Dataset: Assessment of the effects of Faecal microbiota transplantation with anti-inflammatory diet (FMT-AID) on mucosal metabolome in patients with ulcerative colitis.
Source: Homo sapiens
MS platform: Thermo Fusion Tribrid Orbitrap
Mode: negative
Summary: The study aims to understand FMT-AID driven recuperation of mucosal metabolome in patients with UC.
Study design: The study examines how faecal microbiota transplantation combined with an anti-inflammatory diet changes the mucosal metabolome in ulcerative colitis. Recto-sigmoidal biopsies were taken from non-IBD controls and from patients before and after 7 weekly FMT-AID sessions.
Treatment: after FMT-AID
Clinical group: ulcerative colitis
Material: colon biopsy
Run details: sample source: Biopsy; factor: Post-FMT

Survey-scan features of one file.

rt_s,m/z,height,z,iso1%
293,112.0404,1.5e4,-,-
293,261.0519,1.5e4,-,-
293,236.8861,1.2e4,-,-
295,309.1094,9.0e4,-,-
295,531.3155,6.8e4,-,-
295,117.0555,6.5e4,-,-
295,267.0737,5.8e4,-,-
295,279.0625,3.8e4,-,-
295,259.1301,3.0e4,-,-
295,157.8722,2.0e4,-,-
295,187.0611,1.8e4,-,-
295,663.1305,1.7e4,-,-
295,447.9829,1.1e4,-,-
296,379.9954,4.7e4,-,-
296,300.1819,4.5e4,-,-
296,371.0478,3.5e4,-,-
296,146.9232,2.6e4,-,-
296,379.0456,2.5e4,-,-
296,445.1048,2.3e4,-,-
296,651.3006,2.2e4,-,-
296,365.0307,1.3e4,-,-
296,402.9855,1.0e4,-,-
298,345.1783,8.4e4,1,15
298,513.3412,5.1e4,-,-
298,381.0039,2.8e4,-,-
298,245.1144,2.2e4,-,-
300,506.2015,2.8e4,-,-
300,156.0665,2.3e4,-,-
300,309.8703,1.7e4,-,-
300,219.0776,1.2e4,-,-
300,141.0556,1.1e4,-,-
300,105.0192,1.1e4,-,-
301,195.8109,1.8e5,-,-
301,199.8050,1.3e5,-,-
301,257.8193,9.8e4,-,-
301,255.8223,9.8e4,-,-
301,207.8367,6.2e4,-,-
301,530.2741,5.5e4,1,32
301,205.8397,5.2e4,-,-
301,162.8390,4.2e4,-,-
301,160.8419,4.1e4,-,-
301,259.8163,3.8e4,-,-
301,404.0158,3.5e4,-,-
301,277.1196,2.9e4,-,-
301,449.1796,2.3e4,-,-
301,420.8416,1.6e4,-,-
301,164.8360,1.5e4,-,-
301,187.8609,1.3e4,-,-
301,142.9750,1.3e4,-,-
301,127.8701,1.0e4,-,-
303,286.0911,1.7e5,-,-
303,318.0290,6.3e4,-,-
303,440.2633,3.9e4,-,-
303,708.3225,2.8e4,-,-
303,173.4682,2.0e4,-,-
303,322.1148,1.1e4,-,-
303,290.8542,1.0e4,-,-
305,387.2255,3.9e4,-,-
305,773.3813,2.8e4,-,-
305,207.0875,2.6e4,-,-
307,204.1242,7.1e4,-,-
307,611.1377,6.6e4,1,23
307,291.8652,1.7e4,-,-
307,479.1904,1.6e4,-,-
307,236.9265,1.6e4,-,-
307,366.0224,1.4e4,-,-
307,254.9265,1.2e4,-,-
308,344.0404,1.7e5,1,13
308,274.0336,4.3e4,-,-
308,146.9232,3.1e4,-,-
308,158.8930,1.2e4,-,-
308,178.0509,1.1e4,-,-
310,160.0403,3.1e4,-,-
310,588.0760,2.9e4,-,-
310,498.0763,1.3e4,-,-
310,371.1941,1.0e4,-,-
312,727.4009,1.2e5,1,34
312,337.0446,4.0e4,-,-
312,439.8889,1.0e4,-,-
314,483.2191,6.1e4,-,-
314,261.8512,3.6e4,-,-
314,451.2082,3.5e4,-,-
314,251.1038,2.9e4,-,-
314,779.3598,2.5e4,-,-
314,449.5888,2.0e4,-,-
314,162.9336,1.3e4,-,-
314,208.9343,1.2e4,-,-
314,168.0301,1.1e4,-,-
315,476.0937,9.5e4,1,15
315,573.2643,3.5e4,-,-
315,486.2321,2.1e4,-,-
315,219.9312,1.0e4,-,-
317,189.0767,4.8e4,-,-
317,640.1032,3.2e4,-,-
317,257.9138,2.6e4,-,-
317,204.0301,2.0e4,-,-
317,716.2267,1.7e4,-,-
319,143.9326,3.5e4,-,-
319,197.0584,2.4e4,-,-
319,315.1676,1.5e4,-,-
319,506.2010,1.3e4,-,-
319,234.0408,1.3e4,-,-
319,335.1363,1.3e4,-,-
319,157.9311,1.1e4,-,-
321,221.0931,3.5e4,-,-
321,207.0510,2.3e4,-,-
321,237.9304,1.5e4,-,-
321,208.9343,1.3e4,-,-
321,199.8994,1.3e4,-,-
322,146.9231,3.5e4,-,-
322,443.8659,1.1e4,-,-
322,311.8337,1.1e4,-,-
324,185.0430,1.8e5,-,-
324,176.0385,6.2e4,-,-
324,261.9783,3.4e4,-,-
324,294.1098,1.5e4,-,-
324,128.9496,1.1e4,-,-
326,199.9781,1.3e5,-,-
326,118.0588,7.5e4,-,-
326,202.0332,5.9e4,-,-
326,245.1143,3.5e4,-,-
326,316.1516,3.0e4,-,-
326,175.0142,2.9e4,-,-
326,229.1557,2.2e4,-,-
327,333.0409,5.3e4,-,-
327,612.3483,3.9e4,-,-
327,407.0453,3.7e4,-,-
327,91.0048,2.2e4,-,-
327,417.0011,1.9e4,-,-
327,186.0229,1.6e4,-,-
327,370.1461,1.1e4,-,-
329,339.0577,1.5e5,1,14
329,167.0324,6.2e4,-,-
329,348.0053,6.2e4,-,-
329,394.0108,6.0e4,-,-
329,261.0413,5.1e4,-,-
329,349.0134,3.6e4,-,-
329,329.0289,3.1e4,-,-
329,351.0134,2.8e4,-,-
329,317.0631,2.7e4,-,-
329,461.9984,2.7e4,-,-
329,443.9934,2.4e4,-,-
329,287.0441,2.3e4,-,-
329,393.1783,2.2e4,-,-
329,401.0283,1.8e4,-,-
329,397.1651,1.7e4,-,-
329,263.0384,1.6e4,-,-
329,251.1136,1.5e4,-,-
329,175.0974,1.5e4,-,-
329,558.0653,1.4e4,-,-
329,238.9129,1.4e4,-,-
331,382.1008,1.4e5,1,14
331,450.0886,1.8e4,-,-
333,326.0470,5.7e4,-,-
333,583.3607,4.8e4,-,-
333,464.2154,3.7e4,-,-
334,547.3161,2.5e4,-,-
334,295.1277,1.8e4,-,-
334,513.2685,1.6e4,-,-
334,346.1622,1.6e4,-,-
336,245.1295,2.1e5,-,-
336,291.1352,9.8e4,-,-
336,227.1401,9.2e4,-,-
336,400.1981,8.9e4,-,-
336,345.0529,8.2e4,-,-
336,199.0876,7.3e4,-,-
336,307.0760,4.1e4,-,-
336,416.2156,2.9e4,-,-
336,293.0603,2.6e4,-,-
336,541.2998,2.4e4,-,-
336,457.5862,2.2e4,-,-
336,313.0422,2.1e4,-,-
336,513.3411,1.9e4,-,-
336,422.1803,1.7e4,-,-
336,248.0677,1.4e4,-,-
336,641.2736,1.3e4,-,-
336,293.1145,1.2e4,-,-
338,732.2891,4.4e4,-,-
338,262.0834,3.3e4,-,-
338,306.0769,1.9e4,-,-
338,393.1419,1.5e4,-,-
338,209.0667,1.2e4,-,-
338,356.8310,1.2e4,-,-
338,439.8888,1.1e4,-,-
340,230.9653,1.2e5,-,-
340,291.0447,1.2e5,1,12
340,257.9844,1.1e5,-,-
340,497.1896,7.8e4,1,22
340,302.1360,4.9e4,-,-
340,673.0801,4.7e4,-,-
340,489.5720,2.8e4,-,-
340,313.0268,1.8e4,-,-
340,204.0124,1.3e4,-,-
340,137.0355,1.0e4,-,-
341,192.0665,5.8e4,-,-
341,426.0227,5.6e4,-,-
341,227.1037,3.2e4,-,-
341,295.1401,2.9e4,-,-
341,702.2863,2.8e4,-,-
341,236.0929,2.8e4,-,-
